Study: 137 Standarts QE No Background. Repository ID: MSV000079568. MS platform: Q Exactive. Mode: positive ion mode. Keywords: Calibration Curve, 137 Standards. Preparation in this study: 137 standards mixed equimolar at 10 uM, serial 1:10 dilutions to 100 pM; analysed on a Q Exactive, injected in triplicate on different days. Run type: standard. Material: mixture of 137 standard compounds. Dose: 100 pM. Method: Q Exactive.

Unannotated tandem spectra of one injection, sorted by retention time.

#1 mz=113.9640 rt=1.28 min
strong (>30%): 90.9483 113.9641
medium (5-30%): 91.0580 108.9587
weak (<5%): 79.0550

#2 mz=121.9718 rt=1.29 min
strong (>30%): 80.9458 116.9666
medium (5-30%): 98.9561

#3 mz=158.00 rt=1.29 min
strong (>30%): 106.9924 125.0028
medium (5-30%): 78.9977 97.0082

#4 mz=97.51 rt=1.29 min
strong (>30%): 77.0019 79.9495 86.0078 90.9485
medium (5-30%): 79.0548 94.1052 94.1158 95.0097

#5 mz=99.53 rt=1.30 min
strong (>30%): 79.0185 81.0706 88.0049 97.0101
medium (5-30%): 76.9991 79.0550 80.9457 83.0862 86.0043 87.0047
weak (<5%): 81.9457

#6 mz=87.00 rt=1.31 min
strong (>30%): 77.9995

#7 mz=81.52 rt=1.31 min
strong (>30%): 79.0186 79.0550

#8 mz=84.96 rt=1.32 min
strong (>30%): 84.9604
medium (5-30%): 85.0290 85.0654
weak (<5%): 85.0516

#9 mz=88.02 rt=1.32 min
strong (>30%): 76.9989 79.0186 86.0042 86.0077 88.0222
medium (5-30%): 85.0074

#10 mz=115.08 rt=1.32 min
strong (>30%): 97.0654
medium (5-30%): 79.0551 91.9487
weak (<5%): 78.9505 90.9484 97.0291 97.1021

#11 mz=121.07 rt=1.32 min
strong (>30%): 79.9495 93.0704 115.9704
medium (5-30%): 91.0547 97.9600
weak (<5%): 79.0548 95.0495 103.0546 105.0697 114.9713

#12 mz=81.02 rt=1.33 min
strong (>30%): 81.0177
medium (5-30%): 79.0549
weak (<5%): 79.0186

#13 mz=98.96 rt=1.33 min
strong (>30%): 80.9457 81.0705 87.0047
medium (5-30%): 77.9995 79.0550 88.0048 90.9483 96.0098 98.9562
weak (<5%): 97.0102

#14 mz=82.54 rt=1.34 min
strong (>30%): 80.0351
medium (5-30%): 75.1036

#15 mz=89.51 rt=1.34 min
strong (>30%): 87.0047
medium (5-30%): 77.9994

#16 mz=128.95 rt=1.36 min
strong (>30%): 83.0862 128.9510
medium (5-30%): 83.0498 87.9452 88.9691 105.9554 111.0810
weak (<5%): 93.0702 97.0656 101.0253 101.0600 103.9437 114.9718 118.9635 123.9660

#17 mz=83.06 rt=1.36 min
strong (>30%): 80.0349 83.0609

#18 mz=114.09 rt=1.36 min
strong (>30%): 90.9483 114.0918
medium (5-30%): 91.0579 96.0812 108.9591
weak (<5%): 79.0549

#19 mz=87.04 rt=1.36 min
strong (>30%): 77.9996

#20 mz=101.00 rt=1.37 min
strong (>30%): 83.0498
medium (5-30%): 82.9426 89.0025
weak (<5%): 98.0079

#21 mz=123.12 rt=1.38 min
strong (>30%): 79.0549 81.0705 81.9457 117.9665 123.1171
medium (5-30%): 80.9458 90.9482 95.0497 95.0861 99.9561 105.0340 116.9666
weak (<5%): 99.9488 100.0248

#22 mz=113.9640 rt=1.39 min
strong (>30%): 90.9483 113.9641
medium (5-30%): 79.0550 91.0579 96.0813 108.9588

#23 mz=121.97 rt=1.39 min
strong (>30%): 80.9458 116.9666
medium (5-30%): 98.9562

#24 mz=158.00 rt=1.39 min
strong (>30%): 106.9924 125.0028
medium (5-30%): 78.9977 97.0081
weak (<5%): 158.0031

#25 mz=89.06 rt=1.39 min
strong (>30%): 87.0047
medium (5-30%): 77.9995
weak (<5%): 86.0072

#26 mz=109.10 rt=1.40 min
strong (>30%): 81.0341 81.0706 109.1017
medium (5-30%): 76.9993 79.0550 86.0039 91.0549
weak (<5%): 82.0736

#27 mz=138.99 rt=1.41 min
strong (>30%): 115.9704 138.9861
medium (5-30%): 79.9495 97.9600 121.0288
weak (<5%): 114.9715

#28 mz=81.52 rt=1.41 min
strong (>30%): 79.0185 79.0549

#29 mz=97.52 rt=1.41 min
strong (>30%): 79.9495 86.0071 90.9483
medium (5-30%): 76.9986 77.0022 79.0549 86.0032 88.9530 95.0093

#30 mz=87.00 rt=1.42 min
strong (>30%): 77.9996

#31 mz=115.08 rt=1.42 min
strong (>30%): 97.0654
medium (5-30%): 79.0549
weak (<5%): 78.9505 90.9482 97.1018

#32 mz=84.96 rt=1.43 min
strong (>30%): 84.9604
weak (<5%): 75.9764

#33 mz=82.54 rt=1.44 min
strong (>30%): 80.0351

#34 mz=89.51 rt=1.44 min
strong (>30%): 87.0047
medium (5-30%): 77.9995

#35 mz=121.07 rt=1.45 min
strong (>30%): 79.9496 93.0704 115.9703
medium (5-30%): 91.0549 97.9599 103.0547
weak (<5%): 79.0548 105.0702 117.9746

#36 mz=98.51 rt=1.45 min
strong (>30%): 87.0047
medium (5-30%): 77.9995 80.9457 81.0706 90.9483 96.0101

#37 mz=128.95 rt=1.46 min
strong (>30%): 128.9510
medium (5-30%): 83.0499 83.0862 88.9690 105.9557 111.0807
weak (<5%): 84.0453 87.9450 87.9567 93.0703 101.0602 111.0444 111.1172 118.9632 123.9663 126.8278

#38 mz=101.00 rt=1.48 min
strong (>30%): 83.0498
medium (5-30%): 82.9425 83.0864 89.0027
weak (<5%): 98.0078

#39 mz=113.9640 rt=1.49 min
strong (>30%): 90.9483 113.9641
medium (5-30%): 79.0549 91.0579 108.9586
weak (<5%): 86.0606

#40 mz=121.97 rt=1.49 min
strong (>30%): 80.9457 116.9665
medium (5-30%): 98.9561

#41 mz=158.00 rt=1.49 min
strong (>30%): 106.9924 125.0028
medium (5-30%): 78.9977 97.0081
weak (<5%): 158.0030

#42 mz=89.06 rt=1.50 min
strong (>30%): 87.0047
medium (5-30%): 77.9994

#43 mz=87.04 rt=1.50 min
strong (>30%): 77.9997 85.0074

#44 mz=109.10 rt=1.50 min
strong (>30%): 81.0341 81.0706 109.1017
medium (5-30%): 79.0549 86.0037

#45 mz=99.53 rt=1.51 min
strong (>30%): 79.0185 80.9457 81.0706 88.0048 97.0101
medium (5-30%): 76.9990 79.0549 83.0864 86.0042 87.0047
weak (<5%): 81.9456 82.0739

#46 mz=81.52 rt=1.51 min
strong (>30%): 79.0186 79.0550

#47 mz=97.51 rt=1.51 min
strong (>30%): 76.9990 79.0549 79.9495 86.0039 86.0071 90.9484
medium (5-30%): 77.0025 78.9501 88.9529

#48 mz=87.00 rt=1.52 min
strong (>30%): 77.9995 85.0076

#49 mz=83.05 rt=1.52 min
strong (>30%): 83.0498
medium (5-30%): 80.0350

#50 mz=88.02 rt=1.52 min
strong (>30%): 76.9991 79.0186 86.0039 86.0073 88.0225
medium (5-30%): 85.0075

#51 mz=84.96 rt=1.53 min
strong (>30%): 84.9604
medium (5-30%): 85.0291 85.0655

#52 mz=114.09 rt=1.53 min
strong (>30%): 90.9483 114.0918
medium (5-30%): 79.0549 91.0579 108.9587
weak (<5%): 96.0812

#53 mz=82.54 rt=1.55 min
strong (>30%): 80.0351
medium (5-30%): 75.9870

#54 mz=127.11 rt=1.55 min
strong (>30%): 80.9458 81.0706 84.9604 85.9638 109.0652 109.1016 116.9662
medium (5-30%): 79.0550 83.0498 85.0655 85.9461 98.9562 102.9709 109.0290 127.1122
weak (<5%): 78.9130 81.0340 83.0864

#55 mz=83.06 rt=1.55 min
strong (>30%): 80.0350 83.0609
medium (5-30%): 78.9589

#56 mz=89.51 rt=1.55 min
strong (>30%): 77.9995 87.0047
medium (5-30%): 75.4968

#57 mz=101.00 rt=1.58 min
strong (>30%): 83.0498
medium (5-30%): 82.9424 89.0024
weak (<5%): 83.0862 98.0078

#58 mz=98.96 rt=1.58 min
strong (>30%): 80.9458 81.0706 87.0047
medium (5-30%): 77.9996 79.0548 88.0047 90.9483 96.0099 98.9562
weak (<5%): 97.0101

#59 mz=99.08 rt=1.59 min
strong (>30%): 80.9457 81.0706 87.0047 88.0048 99.0810
medium (5-30%): 77.9994 79.0548 90.9483 97.0103
weak (<5%): 96.0099

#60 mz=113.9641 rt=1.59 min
strong (>30%): 90.9483 113.9641
medium (5-30%): 79.0549 91.0580 108.9586
weak (<5%): 96.0813

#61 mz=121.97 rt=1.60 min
strong (>30%): 80.9458 116.9666
medium (5-30%): 98.9562

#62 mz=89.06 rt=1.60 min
strong (>30%): 87.0047
medium (5-30%): 77.9994

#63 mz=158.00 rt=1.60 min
strong (>30%): 106.9924 125.0028
medium (5-30%): 78.9977 97.0080
weak (<5%): 158.0026
